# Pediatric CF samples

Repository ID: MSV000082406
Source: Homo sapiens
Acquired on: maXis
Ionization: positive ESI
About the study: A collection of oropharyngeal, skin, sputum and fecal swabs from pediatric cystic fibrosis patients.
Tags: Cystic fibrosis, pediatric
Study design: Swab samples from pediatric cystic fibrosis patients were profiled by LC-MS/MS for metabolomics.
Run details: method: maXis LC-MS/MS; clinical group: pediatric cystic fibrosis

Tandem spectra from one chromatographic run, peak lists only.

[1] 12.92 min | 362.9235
strong (>30%): 105.0287
medium (5-30%): 90.9722 106.0165 106.0316 158.9544 163.0723 164.0776 278.1396 320.1508
weak (<5%): 105.0935 176.0772 237.1093 348.1917

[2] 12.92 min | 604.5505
strong (>30%): 255.2271
medium (5-30%): 137.1273 161.1277 169.0427 177.1048 183.2063 256.2334 263.2305 283.2647 297.2723 309.2810 365.1334 366.1276 601.4361

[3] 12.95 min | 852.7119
strong (>30%): 283.2600 852.7103
medium (5-30%): 284.2612
weak (<5%): 117.0838 133.0790 177.1086 239.1449 239.2331 284.3000 327.2903 349.2599 415.3355 618.5452 850.7098

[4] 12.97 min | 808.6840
strong (>30%): 283.2591
medium (5-30%): 284.2615 808.6844
weak (<5%): 127.1418 139.1166 226.9523 269.2069 400.9813 415.3433 429.3003 496.3486 738.6076 783.8568 806.5915

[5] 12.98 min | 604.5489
strong (>30%): 255.2281
medium (5-30%): 183.0925 202.9856 256.2274 261.1018 283.2613 291.1831 365.1349
weak (<5%): 151.0988 177.1154 229.1871 298.2790 362.8417 366.1821

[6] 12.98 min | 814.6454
strong (>30%): 814.6524
medium (5-30%): 82.9370 179.1715 216.9176 283.2553 291.2373 303.2004 531.4157 578.4045 618.5814 643.4374 654.5901 811.6721 811.9163

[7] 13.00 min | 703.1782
strong (>30%): 117.0870 365.1316
medium (5-30%): 115.0706 157.1203 175.1293 186.1183 226.9519 233.1761 389.2487 438.2816 447.2885 505.3296 563.3725 679.4704

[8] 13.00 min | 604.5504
strong (>30%): 255.2290
medium (5-30%): 256.2284 257.2277 261.1057 283.2639 365.1330 366.1361
weak (<5%): 91.0490 133.0810 201.9502 215.1438 282.3169 284.2699 395.3569

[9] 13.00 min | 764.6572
strong (>30%): 283.2593
medium (5-30%): 133.0827 147.1123 177.1083 184.0747 284.2626 313.2181 496.3307 505.3237 583.3969 706.8177 709.5245 761.5730 762.5809

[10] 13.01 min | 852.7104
strong (>30%): 283.2602
medium (5-30%): 284.2669 852.7089
weak (<5%): 133.0860 271.2572 283.2167 315.2857 327.2892 337.1071 415.3446 850.7056

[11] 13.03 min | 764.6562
strong (>30%): 283.2597
medium (5-30%): 99.0796 108.0798 184.0667 195.1229 226.9448 273.1797 284.2600 309.2725 365.2112 389.2499 481.3614 761.5762 762.6036

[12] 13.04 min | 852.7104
strong (>30%): 283.2585
medium (5-30%): 177.1108 284.2614 852.7109
weak (<5%): 133.0808 285.2688 327.2845 567.4474 782.5563

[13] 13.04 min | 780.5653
strong (>30%): 117.0864 157.1181 175.1294 233.1701 267.1737 389.2524 467.3032 643.5264 679.4516 737.4994
medium (5-30%): 137.1051 244.1592 380.2378 644.5264

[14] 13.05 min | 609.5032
strong (>30%): 609.5013
medium (5-30%): 151.0982 158.9596 200.9532 209.0795 264.2758 337.1069 607.4808 607.5092
weak (<5%): 111.0775 226.8534 261.1096 286.9930 430.3981

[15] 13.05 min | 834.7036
strong (>30%): 309.2769 311.2906
medium (5-30%): 133.0828 183.2074 216.9205 226.9505 283.2553 310.2841 312.2908 518.8017 549.4263 768.5920 831.6606 832.6192

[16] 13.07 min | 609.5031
strong (>30%): 609.5013
medium (5-30%): 131.0830 132.9775 167.0050 222.0776 256.2366 267.1513 294.1696 313.2654 337.0999 338.1184 442.9722 542.4568 607.5103

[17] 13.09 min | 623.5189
strong (>30%): 621.5410 623.5211
medium (5-30%): 124.0864 167.0640 175.9527 226.9512 263.2691 283.2756 299.1592 307.1504 337.0991 352.8887 365.1302 620.5232

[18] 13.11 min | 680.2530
strong (>30%): 337.1023 365.1336
medium (5-30%): 338.1057 366.1363
weak (<5%): 367.1413

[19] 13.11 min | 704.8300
strong (>30%): 365.1334
medium (5-30%): 117.0871 175.1293 233.1721 244.1637 366.1389 447.2928 563.3752 679.4592
weak (<5%): 184.0659 283.2597 389.2450 409.2723 430.9113

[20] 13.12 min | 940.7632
strong (>30%): 283.2595 940.7607
medium (5-30%): 133.0826 158.9609 183.2090 186.1209 226.9451 273.1797 284.2659 320.1761 327.2823 337.1006 769.5800 938.7100

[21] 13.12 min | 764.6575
strong (>30%): 184.0710 283.2603
medium (5-30%): 226.9460 284.2616 352.9005 625.5095 709.5164 761.6064 762.5779 764.6508
weak (<5%): 337.2434 362.9180 495.8206 565.4156

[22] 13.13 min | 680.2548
strong (>30%): 337.1022 365.1345
medium (5-30%): 338.1055 366.1368
weak (<5%): 367.1411

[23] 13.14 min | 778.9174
strong (>30%): 117.0864 157.1197 175.1319 233.1736 389.2504 583.3914 621.4223 679.4521 737.5022
medium (5-30%): 186.1238 244.1628 291.2209 447.2934 506.3377

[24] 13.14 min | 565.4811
strong (>30%): 226.9488 565.4763
medium (5-30%): 158.9597 215.0570 248.8819 249.2544 251.1183 256.2256 262.2481 300.3130 337.1018 513.3197 562.5176 563.5295

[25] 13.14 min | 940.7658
strong (>30%): 283.2625 940.7659
medium (5-30%): 119.0799 133.0895 190.1003 237.1279 284.2667 293.1397 335.2149 362.9195 498.9066 502.8616 525.8820 822.4240

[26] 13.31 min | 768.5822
strong (>30%): 184.0697 709.5162
medium (5-30%): 86.0898 164.0025 185.0773 362.9229 430.9092 563.5410 626.5126 666.4792 710.5115 768.5870
weak (<5%): 725.5041 766.5640

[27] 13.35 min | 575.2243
strong (>30%): 337.0998 365.1337
medium (5-30%): 90.9722 158.9655 224.9889 243.0792 243.1019 250.1254 261.1130 262.1114 263.1166 338.1129 339.1088 366.1362

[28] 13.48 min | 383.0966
strong (>30%): 105.0282 149.0571 250.9348
medium (5-30%): 104.1020 150.0617 158.9236 176.9340 194.9481 199.0428 214.9190 225.0574 232.9274 253.0492 355.1013

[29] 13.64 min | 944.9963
strong (>30%): 944.9963
medium (5-30%): 151.0296 265.0047 401.0791 433.0413 622.0362 640.6440 805.0558 847.5385 849.5383 851.0309 875.8638

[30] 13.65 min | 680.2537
strong (>30%): 337.1037 365.1334
medium (5-30%): 338.1088 366.1377
weak (<5%): 367.1396
